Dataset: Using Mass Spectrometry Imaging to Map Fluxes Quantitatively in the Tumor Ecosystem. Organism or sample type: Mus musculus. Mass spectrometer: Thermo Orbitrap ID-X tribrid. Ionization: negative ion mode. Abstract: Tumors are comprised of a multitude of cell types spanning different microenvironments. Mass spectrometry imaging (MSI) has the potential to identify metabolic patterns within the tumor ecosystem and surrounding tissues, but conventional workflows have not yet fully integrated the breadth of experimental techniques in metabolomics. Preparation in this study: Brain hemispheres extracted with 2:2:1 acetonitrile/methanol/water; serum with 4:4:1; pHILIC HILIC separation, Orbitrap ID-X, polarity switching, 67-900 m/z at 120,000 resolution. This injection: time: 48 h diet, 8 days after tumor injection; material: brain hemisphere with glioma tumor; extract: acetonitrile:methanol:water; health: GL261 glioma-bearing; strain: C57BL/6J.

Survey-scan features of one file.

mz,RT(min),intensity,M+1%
99.009,1.86,3.1e4,-
771.933,1.86,3.1e4,37
111.009,1.86,2.8e4,-
187.109,1.86,2.3e4,-
101.024,1.86,2.3e4,-
145.014,1.86,2.1e4,-
157.014,1.86,2.1e4,-
87.045,1.86,2.0e4,-
131.035,1.86,1.7e4,-
117.056,1.86,1.3e4,-
133.087,1.86,1.3e4,-
134.036,1.86,1.0e4,-
129.056,1.86,9.6e3,-
159.030,1.86,8.4e3,-
221.031,1.86,7.1e3,-
73.029,1.86,6.0e3,-
173.045,1.86,5.6e3,-
175.025,1.86,5.5e3,-
143.035,1.86,5.4e3,-
113.024,1.86,5.2e3,-
72.993,1.86,4.9e3,-
133.051,1.86,4.4e3,-
171.030,1.86,3.6e3,-
95.025,1.86,3.5e3,-
187.061,1.86,3.3e3,-
171.103,1.86,3.0e3,-
173.009,1.86,3.0e3,-
173.082,1.86,2.9e3,-
135.050,1.86,2.9e3,-
166.051,1.86,2.8e3,-
162.983,1.86,2.8e3,-
154.087,1.86,2.1e3,-
248.081,1.86,2.1e3,-
161.046,1.86,2.1e3,-
193.062,1.89,3.8e4,-
190.052,1.89,3.0e4,-
94.979,1.89,1.3e4,-
192.059,1.89,1.0e4,-
189.004,1.89,9.7e3,-
163.025,1.89,9.3e3,-
157.123,1.89,8.9e3,-
471.263,1.89,8.9e3,-
166.018,1.89,8.5e3,-
161.009,1.89,8.0e3,-
130.051,1.89,7.9e3,-
191.020,1.89,7.0e3,-
79.030,1.89,6.3e3,-
78.959,1.89,5.7e3,-
140.986,1.89,5.0e3,-
135.030,1.89,2.8e3,-
93.019,1.89,2.7e3,-
96.970,1.89,2.4e3,-
166.054,1.92,1.8e4,-
117.019,1.92,1.0e4,-
708.679,1.92,2.1e3,-
137.061,1.92,2.1e3,-
166.018,1.95,3.4e4,16
281.100,1.95,1.8e4,-
181.051,1.95,9.6e3,-
107.053,1.95,7.9e3,-
309.113,1.95,3.3e3,-
146.082,1.95,3.2e3,-
708.349,1.98,4.0e3,-
92.055,1.98,3.5e3,-
92.014,1.98,3.1e3,-
339.928,1.98,2.0e3,-
88.041,2.01,3.3e4,-
105.047,2.01,6.2e3,-
93.035,2.01,3.1e3,-
319.132,2.01,3.1e3,-
483.260,2.01,2.9e3,-
146.966,2.01,2.8e3,-
322.078,2.01,2.6e3,-
106.050,2.01,2.3e3,-
235.954,2.04,5.2e3,-
172.958,2.04,4.2e3,-
189.049,2.07,2.2e4,-
92.038,2.07,8.1e3,-
89.028,2.07,3.9e3,-
118.031,2.07,3.5e3,-
92.049,2.07,2.2e3,-
92.040,2.10,8.4e3,-
77.970,2.10,5.5e3,-
258.922,2.10,4.0e3,-
272.989,2.10,3.1e3,-
195.066,2.10,1.9e3,-
111.020,2.13,2.3e4,-
154.947,2.13,8.6e3,-
188.052,2.13,7.6e3,-
92.039,2.13,6.7e3,-
186.046,2.13,6.3e3,-
187.049,2.13,4.4e3,-
89.030,2.13,3.1e3,-
89.029,2.13,2.5e3,-
272.983,2.13,2.4e3,-
92.047,2.13,2.2e3,-
92.044,2.13,2.2e3,-
89.018,2.13,2.0e3,-
188.045,2.16,2.5e4,-
173.496,2.16,1.6e4,-
227.033,2.16,1.2e4,-
273.986,2.16,1.1e4,-
113.027,2.16,9.7e3,-
224.023,2.16,7.6e3,-
91.770,2.16,3.2e3,-
226.029,2.16,2.7e3,-
291.997,2.16,2.3e3,-
92.299,2.16,2.0e3,-
166.054,2.19,1.8e4,-
114.030,2.19,1.5e4,-
283.265,2.19,1.2e4,-
112.023,2.19,8.2e3,-
115.033,2.19,8.1e3,-
270.976,2.19,6.9e3,25
74.024,2.19,5.2e3,-
731.700,2.19,1.8e3,-
173.495,2.22,1.3e4,-
135.045,2.22,9.8e3,-
172.958,2.22,6.5e3,-
163.040,2.22,5.7e3,-
78.967,2.22,4.5e3,-
119.050,2.22,3.4e3,-
92.056,2.22,3.2e3,-
74.991,2.22,2.6e3,-
178.018,2.22,2.5e3,-
134.047,2.25,2.6e4,13
152.002,2.25,7.0e3,-
101.024,2.25,5.9e3,-
130.051,2.25,2.5e3,-
225.026,2.25,2.5e3,-
201.058,2.25,2.0e3,-
103.039,2.28,2.7e4,-
708.347,2.28,2.5e3,-
396.866,2.28,2.3e3,-
166.054,2.31,3.2e4,-
272.884,2.31,3.6e3,-
195.906,2.31,2.8e3,-
73.029,2.31,2.3e3,-
162.982,2.31,2.0e3,-
194.906,2.34,1.9e4,-
171.024,2.34,9.7e3,-
135.050,2.34,9.0e3,-
130.931,2.34,7.4e3,-
336.899,2.34,5.6e3,32
198.955,2.34,5.4e3,-
258.922,2.34,5.1e3,-
175.025,2.34,4.9e3,-
132.929,2.34,2.7e3,-
335.903,2.34,2.4e3,-
132.058,2.34,2.0e3,-
87.045,2.34,1.9e3,-
129.019,2.37,3.0e4,7
116.928,2.37,2.9e4,-
172.958,2.37,1.7e4,-
79.957,2.37,9.4e3,-
153.998,2.37,7.3e3,-
128.035,2.37,7.2e3,-
77.970,2.37,6.3e3,-
111.009,2.37,5.7e3,-
187.025,2.37,5.4e3,-
119.035,2.37,5.3e3,-
106.981,2.37,5.3e3,-
78.967,2.37,4.6e3,-
235.954,2.37,4.3e3,-
96.985,2.37,3.6e3,-
722.352,2.37,3.2e3,-
117.929,2.37,3.1e3,-
171.030,2.37,2.5e3,-
276.932,2.37,2.4e3,-
169.018,2.37,2.4e3,-
474.845,2.37,2.2e3,-
372.972,2.37,2.2e3,-
834.522,2.37,1.9e3,-
155.001,2.37,1.8e3,-
87.004,2.37,1.8e3,-
170.997,2.37,1.7e3,-
79.957,2.40,1.2e4,-
153.005,2.40,9.0e3,-
75.009,2.40,3.8e3,-
80.965,2.40,3.6e3,-
115.040,2.40,2.4e3,-
143.108,2.40,2.1e3,-
93.001,2.44,1.9e4,-
87.009,2.44,6.4e3,-
403.947,2.44,2.5e3,-
101.024,2.47,1.1e4,-
119.035,2.47,7.5e3,-
78.959,2.47,4.9e3,-
325.969,2.47,4.1e3,-
173.984,2.47,3.0e3,-
106.981,2.50,2.2e4,-
85.030,2.50,1.5e4,-
135.044,2.50,1.1e4,-
136.052,2.50,8.9e3,-
88.041,2.50,5.2e3,-
80.965,2.50,4.8e3,-
293.177,2.50,4.2e3,-
79.030,2.50,3.4e3,-
179.059,2.50,2.8e3,-
79.956,2.50,2.3e3,-
